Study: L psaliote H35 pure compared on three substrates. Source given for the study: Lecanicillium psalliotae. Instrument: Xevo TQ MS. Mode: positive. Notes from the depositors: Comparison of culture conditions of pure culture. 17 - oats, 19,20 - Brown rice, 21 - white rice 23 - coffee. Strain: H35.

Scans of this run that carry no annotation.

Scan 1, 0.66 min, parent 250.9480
strong (>30%): 149.013 170.909 193.010
medium (5-30%): 98.984 163.027 168.009 168.902 185.018 190.010 193.904 197.125 204.948 205.017 211.019 212.053 212.172 234.948 235.120

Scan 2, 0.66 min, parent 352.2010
strong (>30%): 133.000 154.099 254.869 264.933 274.098 282.159 310.940
medium (5-30%): 103.079 187.009 208.943 221.027 245.076 250.963 266.937 268.105 269.042 271.146 281.049

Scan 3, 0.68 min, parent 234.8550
strong (>30%): 119.956 130.980 138.092 193.928 194.953 195.031 197.040 219.111
medium (5-30%): 69.949 77.946 97.085 146.026 157.038 164.979 181.037 194.974 195.945 220.023

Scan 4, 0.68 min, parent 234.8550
strong (>30%): 88.977 150.964 150.978 152.903 166.959 170.916 179.104 189.050 194.954
medium (5-30%): 132.990 136.182 146.025 150.094 161.919 162.133 175.917 193.932 195.954

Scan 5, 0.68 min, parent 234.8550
strong (>30%): 57.068 93.017 131.170 179.111 192.971 193.928 194.950 194.965
medium (5-30%): 102.948 118.072 122.929 145.098 152.903 177.939 189.164 193.012 216.178 220.140

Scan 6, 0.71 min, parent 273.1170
strong (>30%): 144.918 171.918 172.926 188.904 206.918 234.903 235.171
medium (5-30%): 50.023 73.090 132.871 150.981 155.027 193.011 193.982 225.933 234.919 257.108 258.026

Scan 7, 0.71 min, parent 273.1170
strong (>30%): 188.902 192.947 206.909 206.919 234.912 235.169
medium (5-30%): 157.105 189.923 215.092 225.873 226.071 234.895 234.958 239.083 255.169 256.081 256.174 273.117

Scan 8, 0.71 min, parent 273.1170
strong (>30%): 188.907 206.918 234.899 234.915
medium (5-30%): 107.083 146.903 157.013 164.995 189.950 193.011 193.966 213.024 224.999 235.019 235.171 244.033 255.163 255.175

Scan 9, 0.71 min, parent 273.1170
strong (>30%): 188.906 206.914 234.904 235.165
medium (5-30%): 105.034 144.919 149.011 193.007 193.905 201.040 216.943 234.918 254.204 256.037 256.148 257.116 257.193 258.137

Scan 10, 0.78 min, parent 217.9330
strong (>30%): 92.059 116.977 119.048 122.889 126.025 140.847 141.000 148.868 155.069 170.029 175.994 181.977 191.074 196.953 198.113 201.034 204.910 215.779

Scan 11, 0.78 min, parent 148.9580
strong (>30%): 78.999 88.983 130.009
medium (5-30%): 79.063 86.015 95.064 96.054 102.015 107.026 109.047 119.036 121.100 122.033 125.063 130.000 131.016 132.011 133.075

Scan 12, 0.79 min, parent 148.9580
strong (>30%): 130.008
medium (5-30%): 65.038 78.998 86.019 88.985 91.049 92.973 93.050 105.033 106.037 111.970 121.021 135.031
weak (<5%): 110.005 121.031 130.100 131.024 133.050

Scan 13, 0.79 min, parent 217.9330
strong (>30%): 116.977 119.045 123.085 134.957 136.973 139.960 156.028 161.097 163.042 173.083 177.988 178.123 178.951 183.002 183.029 184.056 184.953 204.031

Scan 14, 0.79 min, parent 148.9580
strong (>30%): 78.999 88.983 130.008
medium (5-30%): 60.982 79.059 81.003 86.019 90.985 102.019 115.013 120.055 122.092 130.001 131.011 135.091 137.051
weak (<5%): 86.012

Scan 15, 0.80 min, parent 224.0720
strong (>30%): 97.970
medium (5-30%): 93.071 113.967 137.097 137.965 141.917 141.957 165.054 183.027 207.031 207.131
weak (<5%): 93.974 98.076 138.975 138.995 140.951 183.064 197.032

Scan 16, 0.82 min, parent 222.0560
strong (>30%): 97.970 141.958
medium (5-30%): 98.971 137.965 142.963 163.041 165.014 165.058 183.024 207.036
weak (<5%): 97.905 100.931 111.969 113.959 138.968 149.030 184.070 209.036

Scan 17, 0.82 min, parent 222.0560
strong (>30%): 97.969 141.957
medium (5-30%): 56.942 113.965 139.026 140.964 141.945 163.038 207.032
weak (<5%): 95.974 98.974 122.067 183.021 192.003

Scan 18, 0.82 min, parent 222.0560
strong (>30%): 97.969 141.959
medium (5-30%): 56.944 113.966 125.103 137.965 163.038
weak (<5%): 95.975 100.931 141.935 142.986 143.033 183.026 207.036

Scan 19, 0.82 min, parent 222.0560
strong (>30%): 97.970 141.959
medium (5-30%): 98.972 113.963 122.095 135.046 138.981 142.053 163.038 163.056 165.055 207.036 208.032
weak (<5%): 56.942 95.977 100.931 165.014 175.018

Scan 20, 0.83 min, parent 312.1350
strong (>30%): 84.044 93.073 139.114 168.945 197.896 210.915 213.106 213.959 215.948 229.091 229.112 230.890 235.056 249.926 270.982 272.126 273.037 277.070

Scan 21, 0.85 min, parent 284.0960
strong (>30%): 124.999 160.974 184.908 192.979 202.906 203.925 205.917 213.886 214.889 222.974 229.091 229.109 243.082 245.094 268.000 268.121 268.983 270.122

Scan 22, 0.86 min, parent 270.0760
strong (>30%): 86.908 145.006 171.061 176.129 184.999 206.031 211.054 222.945 229.073 232.000 253.974 255.163 255.182
medium (5-30%): 81.026 124.120 192.034 212.894 228.082

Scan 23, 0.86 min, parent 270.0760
strong (>30%): 127.844 193.003 197.107 211.055 229.055 232.008 254.127 256.138
medium (5-30%): 121.976 144.023 147.119 168.009 184.854 187.007 190.946 192.980 213.028 229.065

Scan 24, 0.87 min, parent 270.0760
strong (>30%): 141.051 154.965 160.960 183.025 186.010 188.979 190.942 191.090 196.910 213.038 229.240 255.081 255.177 255.212 256.151
medium (5-30%): 121.102 206.052 215.083

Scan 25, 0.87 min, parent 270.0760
strong (>30%): 137.131 173.042 183.986 184.990 189.008 190.939 191.967 198.915 205.055 211.051 225.869 229.067 229.094 229.861 230.057 253.080 255.047 255.186

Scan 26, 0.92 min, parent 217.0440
strong (>30%): 74.099 88.114 96.962 103.945 104.965 111.040 115.981 130.010 130.019 133.926 135.118 148.881 155.069 156.037 179.109 193.110 201.046 206.825

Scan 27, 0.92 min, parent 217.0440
strong (>30%): 107.088 116.977 121.069 123.117 125.074 130.007 133.926 135.083 136.112 147.080 157.002 161.099 165.058 176.100 178.940 183.020 199.020 200.048

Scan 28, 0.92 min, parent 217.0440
strong (>30%): 83.054 107.085 113.965 125.056 133.928 141.013 147.002 155.067 157.047 158.992 161.104 165.052 175.053 176.969 176.994 179.109 181.995 201.069

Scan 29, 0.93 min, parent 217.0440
strong (>30%): 95.968 96.959 113.015 116.971 128.024 128.062 133.927 147.119 160.926 174.936 174.967 175.006 175.054 176.012 176.025 181.978
medium (5-30%): 180.072 201.061

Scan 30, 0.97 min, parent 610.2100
strong (>30%): 100.124 166.127 175.038 234.731 266.998 267.983 267.996 281.055 325.126 335.984 355.066 356.081 391.268 481.046 485.988 498.479 567.290
medium (5-30%): 276.023
